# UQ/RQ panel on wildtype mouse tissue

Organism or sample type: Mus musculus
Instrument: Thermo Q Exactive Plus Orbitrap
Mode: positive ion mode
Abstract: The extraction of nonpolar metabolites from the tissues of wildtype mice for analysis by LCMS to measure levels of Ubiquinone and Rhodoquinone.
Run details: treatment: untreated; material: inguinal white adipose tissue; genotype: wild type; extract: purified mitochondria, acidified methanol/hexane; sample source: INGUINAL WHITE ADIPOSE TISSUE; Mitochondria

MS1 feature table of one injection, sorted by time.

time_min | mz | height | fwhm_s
0.43 | 972.341 | 2.5e4 | 2
0.43 | 747.153 | 2.4e4 | 1
0.43 | 837.186 | 1.9e4 | 1
0.43 | 763.128 | 1.6e4 | 1
0.43 | 738.144 | 6.3e4 | 3
0.43 | 734.159 | 3.3e4 | 1
0.43 | 760.242 | 2.8e4 | 2
0.43 | 877.256 | 1.9e4 | 4
0.43 | 787.607 | 1.7e4 | 2
0.43 | 928.267 | 1.5e4 | 1
0.43 | 856.745 | 5.0e4 | 3
0.43 | 946.774 | 4.0e4 | 3
0.43 | 677.191 | 3.8e4 | 2
0.43 | 737.163 | 3.6e4 | 2
0.43 | 859.255 | 3.4e4 | 2
0.43 | 779.228 | 3.2e4 | 2
0.43 | 731.168 | 3.2e4 | 1
0.43 | 654.193 | 2.4e4 | 2
0.43 | 939.798 | 2.3e4 | 3
0.43 | 616.177 | 1.9e4 | 3
0.43 | 692.192 | 5.4e4 | 3
0.43 | 778.250 | 3.7e4 | 3
0.43 | 715.199 | 3.5e4 | 2
0.43 | 792.737 | 3.4e4 | 2
0.43 | 876.775 | 2.9e4 | 2
0.43 | 701.199 | 2.5e4 | 1
0.43 | 847.735 | 2.2e4 | 4
0.43 | 795.725 | 2.0e4 | 2
0.43 | 920.278 | 1.9e4 | 1
0.43 | 798.228 | 1.9e4 | 3
0.44 | 865.750 | 7.7e4 | 3
0.44 | 758.226 | 7.6e4 | 4
0.44 | 848.755 | 4.6e4 | 3
0.44 | 687.719 | 4.5e4 | 3
0.44 | 838.325 | 4.1e4 | 2
0.44 | 705.710 | 4.0e4 | 3
0.44 | 937.286 | 3.8e4 | 4
0.44 | 706.183 | 3.4e4 | 3
0.44 | 937.768 | 2.9e4 | 3
0.44 | 850.268 | 2.8e4 | 2
0.44 | 965.782 | 2.6e4 | 3
0.44 | 800.735 | 2.3e4 | 3
0.44 | 782.223 | 1.6e4 | 3
0.44 | 768.739 | 5.1e4 | 2
0.44 | 929.282 | 3.7e4 | 2
0.44 | 791.231 | 3.2e4 | 3
0.44 | 685.682 | 2.7e4 | 3
0.44 | 678.211 | 2.6e4 | 2
0.44 | 759.735 | 2.3e4 | 3
0.44 | 612.673 | 2.2e4 | 2
0.44 | 864.764 | 2.0e4 | 4
0.44 | 950.309 | 1.7e4 | 2
0.44 | 868.783 | 1.7e4 | 2
0.44 | 953.780 | 1.7e4 | 2
0.44 | 603.162 | 1.7e4 | 2
0.44 | 681.483 | 1.5e4 | 5
0.44 | 616.679 | 1.4e4 | 2
0.44 | 680.267 | 7.7e4 | 4
0.44 | 860.326 | 7.2e4 | 5
0.44 | 938.289 | 6.4e4 | 2
0.44 | 946.275 | 5.7e4 | 3
0.44 | 843.283 | 5.0e4 | 4
0.44 | 838.330 | 4.0e4 | 4
0.44 | 620.171 | 3.9e4 | 3
0.44 | 766.713 | 3.5e4 | 3
0.44 | 939.299 | 3.3e4 | 3
0.44 | 831.286 | 2.9e4 | 1
0.44 | 753.178 | 2.9e4 | 2
0.44 | 758.723 | 2.8e4 | 3
0.44 | 840.263 | 2.6e4 | 2
0.44 | 832.253 | 2.3e4 | 5
0.44 | 815.232 | 2.3e4 | 3
0.44 | 839.239 | 2.1e4 | 2
0.44 | 836.248 | 1.9e4 | 5
0.44 | 780.166 | 1.5e4 | 2
0.44 | 794.727 | 6.3e4 | 3
0.44 | 783.237 | 5.5e4 | 3
0.44 | 820.313 | 4.4e4 | 3
0.44 | 702.708 | 2.7e4 | 4
0.44 | 710.703 | 2.6e4 | 4
0.44 | 963.294 | 2.5e4 | 3
0.44 | 801.232 | 2.1e4 | 3
0.44 | 862.310 | 1.6e4 | 2
0.44 | 749.214 | 1.6e4 | 2
0.44 | 774.731 | 1.5e4 | 3
0.45 | 696.721 | 7.0e4 | 3
0.45 | 973.325 | 5.0e4 | 5
0.45 | 711.713 | 4.9e4 | 4
0.45 | 855.249 | 4.5e4 | 4
0.45 | 825.272 | 4.0e4 | 4
0.45 | 677.699 | 2.6e4 | 3
0.45 | 612.680 | 2.2e4 | 3
0.45 | 812.513 | 2.0e4 | 3
0.45 | 959.283 | 1.9e4 | 1
0.45 | 693.705 | 1.7e4 | 4
0.45 | 962.286 | 1.5e4 | 1
0.45 | 931.788 | 1.5e4 | 4
0.45 | 617.171 | 7.3e4 | 3
0.45 | 766.208 | 5.1e4 | 3
0.45 | 721.241 | 4.2e4 | 2
